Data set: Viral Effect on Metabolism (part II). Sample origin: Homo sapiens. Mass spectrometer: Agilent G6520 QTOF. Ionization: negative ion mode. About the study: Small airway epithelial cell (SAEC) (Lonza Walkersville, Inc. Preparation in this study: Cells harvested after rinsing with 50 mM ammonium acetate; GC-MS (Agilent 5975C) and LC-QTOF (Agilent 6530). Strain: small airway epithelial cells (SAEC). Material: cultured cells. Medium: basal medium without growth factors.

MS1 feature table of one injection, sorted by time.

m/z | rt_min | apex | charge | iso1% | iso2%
280.982 | 17.11 | 9.7e2 | - | - | -
365.231 | 17.12 | 1.5e3 | - | - | -
116.928 | 17.14 | 9.6e2 | - | - | -
209.071 | 17.14 | 9.6e2 | - | - | -
194.940 | 17.19 | 2.4e3 | - | - | -
174.059 | 17.21 | 1.6e3 | - | - | -
196.994 | 17.21 | 1.0e3 | - | - | -
261.070 | 17.21 | 9.4e2 | - | - | -
292.895 | 17.21 | 9.3e2 | - | - | -
391.249 | 17.22 | 1.4e3 | - | - | -
487.276 | 17.22 | 1.2e3 | - | - | -
275.101 | 17.22 | 9.9e2 | - | - | -
269.041 | 17.22 | 9.5e2 | - | - | -
583.343 | 17.24 | 1.4e3 | - | - | -
202.055 | 17.24 | 1.0e3 | - | - | -
419.269 | 17.24 | 9.8e2 | - | - | -
188.939 | 17.26 | 2.1e3 | - | - | -
463.289 | 17.27 | 1.6e3 | - | - | -
318.262 | 17.27 | 1.5e3 | - | - | -
461.288 | 17.27 | 1.5e3 | - | - | -
365.233 | 17.27 | 1.4e3 | - | - | -
423.280 | 17.27 | 1.3e3 | - | - | -
582.369 | 17.29 | 2.2e3 | - | - | -
318.260 | 17.31 | 1.3e3 | - | - | -
230.995 | 17.32 | 9.9e2 | - | - | -
415.277 | 17.34 | 9.8e2 | - | - | -
303.083 | 17.34 | 9.7e2 | - | - | -
275.106 | 17.39 | 1.1e3 | - | - | -
418.251 | 17.39 | 9.5e2 | - | - | -
132.936 | 17.42 | 2.1e3 | - | - | -
237.091 | 17.44 | 9.9e2 | - | - | -
375.179 | 17.44 | 9.6e2 | - | - | -
304.077 | 17.46 | 2.4e3 | - | - | -
450.316 | 17.46 | 1.7e3 | - | - | -
432.263 | 17.46 | 1.1e3 | - | - | -
176.930 | 17.46 | 1.1e3 | - | - | -
286.070 | 17.46 | 1.0e3 | - | - | -
253.069 | 17.46 | 9.3e2 | - | - | -
448.271 | 17.47 | 1.2e3 | - | - | -
291.214 | 17.47 | 1.0e3 | - | - | -
430.249 | 17.47 | 9.3e2 | - | - | -
347.212 | 17.49 | 1.3e3 | - | - | -
134.971 | 17.51 | 1.1e3 | - | - | -
196.995 | 17.51 | 1.1e3 | - | - | -
192.070 | 17.52 | 9.4e2 | - | - | -
450.311 | 17.54 | 1.7e3 | - | - | -
474.285 | 17.54 | 9.8e2 | - | - | -
249.021 | 17.56 | 2.3e3 | - | - | -
230.989 | 17.56 | 1.0e3 | - | - | -
116.999 | 17.56 | 9.3e2 | - | - | -
276.222 | 17.57 | 1.5e3 | - | - | -
489.276 | 17.59 | 1.7e3 | - | - | -
473.283 | 17.61 | 2.5e3 | - | - | -
609.351 | 17.61 | 1.3e3 | 1 | 56 | -
114.926 | 17.61 | 1.0e3 | - | - | -
196.993 | 17.62 | 1.2e3 | - | - | -
199.169 | 17.62 | 1.0e3 | - | - | -
514.299 | 17.62 | 9.5e2 | - | - | -
476.334 | 17.64 | 2.6e3 | 1 | 42 | -
599.378 | 17.64 | 1.8e3 | - | - | -
463.285 | 17.64 | 1.6e3 | - | - | -
459.310 | 17.66 | 2.3e3 | - | - | -
209.067 | 17.67 | 1.2e3 | - | - | -
312.980 | 17.67 | 1.1e3 | - | - | -
445.291 | 17.69 | 1.2e3 | - | - | -
297.000 | 17.71 | 1.3e3 | - | - | -
235.180 | 17.71 | 1.2e3 | - | - | -
199.171 | 17.71 | 9.2e2 | - | - | -
624.407 | 17.72 | 1.3e3 | - | - | -
275.105 | 17.72 | 1.2e3 | - | - | -
186.992 | 17.72 | 1.2e3 | - | - | -
134.036 | 17.76 | 1.9e3 | - | - | -
336.897 | 17.76 | 1.3e3 | - | - | -
301.014 | 17.76 | 1.3e3 | - | - | -
411.072 | 17.76 | 1.1e3 | - | - | -
417.095 | 17.76 | 1.1e3 | - | - | -
422.086 | 17.77 | 3.0e3 | 1 | 19 | -
219.018 | 17.77 | 1.8e3 | - | - | -
234.995 | 17.77 | 1.5e3 | - | - | -
294.993 | 17.79 | 1.8e3 | - | - | -
155.949 | 17.79 | 1.3e3 | - | - | -
234.991 | 17.79 | 1.3e3 | - | - | -
179.029 | 17.79 | 1.3e3 | - | - | -
192.066 | 17.79 | 1.2e3 | - | - | -
230.985 | 17.79 | 1.1e3 | - | - | -
474.287 | 17.79 | 1.0e3 | - | - | -
129.020 | 17.81 | 1.8e3 | - | - | -
196.037 | 17.81 | 1.5e3 | - | - | -
199.044 | 17.81 | 1.0e3 | - | - | -
212.998 | 17.82 | 1.8e3 | - | - | -
419.269 | 17.82 | 1.1e3 | - | - | -
228.974 | 17.84 | 1.1e3 | - | - | -
276.222 | 17.87 | 1.5e3 | - | - | -
780.027 | 17.87 | 1.0e3 | - | - | -
742.067 | 17.89 | 1.4e3 | - | - | -
176.928 | 17.89 | 1.1e3 | - | - | -
706.988 | 17.89 | 9.6e2 | - | - | -
253.216 | 17.89 | 9.5e2 | - | - | -
489.278 | 17.91 | 1.7e3 | - | - | -
983.995 | 17.91 | 1.3e3 | - | - | -
